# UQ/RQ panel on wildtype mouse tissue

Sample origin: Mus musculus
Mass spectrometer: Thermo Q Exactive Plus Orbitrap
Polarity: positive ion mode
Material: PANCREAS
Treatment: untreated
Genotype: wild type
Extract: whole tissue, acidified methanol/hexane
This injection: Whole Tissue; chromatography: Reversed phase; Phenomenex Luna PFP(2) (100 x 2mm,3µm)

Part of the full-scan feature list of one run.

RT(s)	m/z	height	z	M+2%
161	820.581	2.0e4	-	-
161	839.543	1.9e4	-	-
161	870.545	1.6e4	-	-
161	931.527	1.5e4	-	-
161	834.595	4.5e4	-	-
161	852.509	1.8e4	-	-
161	864.563	1.7e4	-	-
161	861.536	2.6e4	-	-
162	864.555	2.1e4	-	-
162	842.516	2.2e4	-	-
162	800.622	1.5e4	-	-
162	748.564	2.9e4	-	-
162	907.615	2.8e4	-	-
162	839.557	2.0e4	-	-
162	764.523	2.5e4	-	-
163	741.535	1.8e4	-	-
163	799.556	1.5e4	-	-
163	801.677	1.8e4	-	-
164	802.548	2.6e4	-	-
164	842.665	1.9e4	-	-
164	775.553	1.8e4	-	-
164	877.564	2.0e4	-	-
164	903.592	2.4e4	-	-
164	749.534	1.5e4	-	-
164	835.628	2.4e4	-	-
164	749.518	1.8e4	-	-
165	764.513	3.2e4	-	-
165	741.528	1.9e4	-	-
165	878.569	1.8e4	-	-
165	708.509	2.4e4	-	-
165	748.562	3.0e4	-	-
165	842.523	1.7e4	-	-
165	842.685	2.2e4	-	-
165	839.558	1.7e4	-	-
165	878.584	2.6e4	-	-
165	903.593	2.4e4	-	-
165	850.502	1.5e4	-	-
165	957.529	1.5e4	-	-
166	731.601	2.7e4	-	-
166	820.571	1.9e4	-	-
166	775.534	2.5e4	-	-
166	834.595	4.6e4	-	-
166	652.530	1.7e4	-	-
166	842.663	2.0e4	-	-
167	820.586	1.7e4	-	-
167	878.572	2.1e4	-	-
167	877.564	2.3e4	-	-
167	801.696	2.5e4	-	-
167	731.606	2.5e4	-	-
167	775.535	2.3e4	-	-
167	700.528	2.0e4	-	-
168	874.520	1.5e4	1	-
168	731.597	2.3e4	-	-
168	738.538	1.7e4	-	-
168	881.592	1.5e4	-	-
168	820.574	2.1e4	-	-
168	800.622	1.8e4	-	-
169	765.532	1.7e4	-	-
169	901.549	1.5e4	-	-
169	861.534	2.5e4	-	-
169	912.563	1.6e4	-	-
169	839.562	1.5e4	-	-
169	798.582	1.7e4	-	-
169	835.622	2.2e4	-	-
169	801.677	1.9e4	-	-
170	842.528	2.1e4	-	-
170	874.533	1.6e4	-	-
170	600.503	1.9e4	-	-
171	798.584	1.7e4	-	-
171	731.602	2.9e4	-	-
171	774.552	4.5e4	-	-
171	828.509	2.7e4	-	-
171	803.540	1.7e4	-	-
172	748.571	2.4e4	-	-
172	600.509	2.1e4	-	-
172	846.611	1.5e4	-	-
172	835.635	2.2e4	-	-
172	842.528	1.9e4	-	-
172	800.621	1.7e4	-	-
172	832.588	4.2e4	-	-
172	820.579	1.9e4	-	-
172	852.510	1.7e4	-	-
172	775.555	1.6e4	-	-
173	926.519	2.6e4	-	-
173	842.689	2.1e4	-	-
173	798.584	1.7e4	-	-
173	881.590	1.6e4	-	-
173	749.535	1.5e4	-	-
173	848.536	1.5e4	-	-
174	878.585	2.1e4	-	-
174	834.620	4.9e4	-	-
174	927.518	1.6e4	-	-
174	820.571	1.6e4	-	-
174	801.678	1.9e4	-	-
174	846.614	1.6e4	-	-
175	828.511	2.6e4	-	-
175	865.574	1.8e4	-	-
175	834.595	4.2e4	-	-
175	903.586	2.6e4	-	-
175	931.526	1.9e4	-	-
175	748.558	2.6e4	-	-
175	839.546	2.5e4	-	-
175	801.695	2.1e4	-	-
176	835.623	2.1e4	-	-
177	748.561	2.7e4	-	-
177	798.584	1.8e4	-	-
177	878.567	1.9e4	-	-
177	843.674	1.5e4	-	-
177	842.682	2.4e4	-	-
177	839.559	1.8e4	-	-
177	801.676	1.8e4	-	-
177	749.529	1.6e4	-	-
178	862.538	1.5e4	-	-
178	775.554	1.8e4	-	-
179	722.511	1.5e4	-	-
180	834.618	4.9e4	-	-
180	834.595	4.1e4	-	-
180	846.613	1.5e4	-	-
181	775.535	2.4e4	-	-
181	731.603	2.8e4	-	-
183	801.696	2.2e4	-	-
184	861.530	2.2e4	-	-
184	842.663	1.7e4	-	-
184	749.535	1.5e4	-	-
184	801.675	1.5e4	-	-
187	828.513	2.5e4	-	-
187	931.530	2.0e4	-	-
189	748.560	2.5e4	-	-
189	798.584	1.8e4	-	-
190	835.623	2.2e4	-	-
191	820.580	1.7e4	-	-
194	731.602	2.2e4	-	-
194	839.561	1.7e4	-	-
195	862.533	1.8e4	-	-
195	834.595	4.4e4	-	-
198	731.590	2.4e4	-	-
199	798.582	1.6e4	-	-
199	749.523	1.7e4	-	-
200	800.622	1.7e4	-	-
202	839.542	2.3e4	-	-
203	830.541	1.5e4	-	-
205	731.599	2.4e4	-	-
206	775.552	1.8e4	-	-
206	820.588	1.8e4	-	-
208	911.558	2.8e4	-	-
208	842.663	1.8e4	-	-
208	736.485	2.9e4	1	-
210	802.533	1.8e4	-	-
211	748.563	2.4e4	-	-
212	842.686	2.1e4	-	-
214	874.535	2.0e4	-	-
214	800.622	1.8e4	-	-
215	839.541	2.3e4	-	-
216	748.575	2.1e4	-	-
216	882.607	1.7e4	-	-
216	839.559	1.8e4	-	-
219	701.557	1.5e4	-	-
220	842.686	2.2e4	-	-
221	875.537	1.8e4	-	-
224	846.623	1.9e4	-	-
226	842.514	1.8e4	1	-
227	877.563	2.9e4	-	-
227	682.565	2.8e4	1	-
227	722.556	2.5e4	-	-
229	857.518	1.8e4	-	-
229	835.623	3.3e4	-	-
229	874.539	2.9e4	-	-
229	839.538	2.4e4	-	-
231	774.552	3.7e4	-	-
231	878.580	2.3e4	-	-
232	865.576	2.6e4	-	-
232	886.549	3.7e4	-	-
233	731.593	4.0e4	-	-
233	903.585	3.9e4	-	-
233	678.480	1.9e4	-	-
234	861.530	2.5e4	1	-
234	858.495	2.5e4	-	-
234	882.603	2.2e4	-	-
235	828.545	4.7e4	1	90
235	900.550	2.8e4	1	-
235	831.554	1.9e4	-	-
235	839.625	3.4e4	-	-
235	758.796	3.1e4	-	-
235	907.586	2.1e4	-	-
235	881.584	1.6e4	-	-
236	784.701	2.1e4	-	-
237	758.854	3.5e4	-	-
237	819.591	3.5e4	-	-
237	712.488	3.1e4	1	-
237	884.536	2.7e4	-	-
237	655.567	2.4e4	-	-
237	911.549	2.1e4	-	-
237	883.535	2.0e4	-	-
237	928.582	1.7e4	-	-
237	623.501	4.3e4	-	-
237	846.617	3.1e4	1	-
237	858.513	1.9e4	-	-
238	801.670	4.1e4	-	-
238	676.523	3.3e4	-	-
238	652.536	2.7e4	-	-
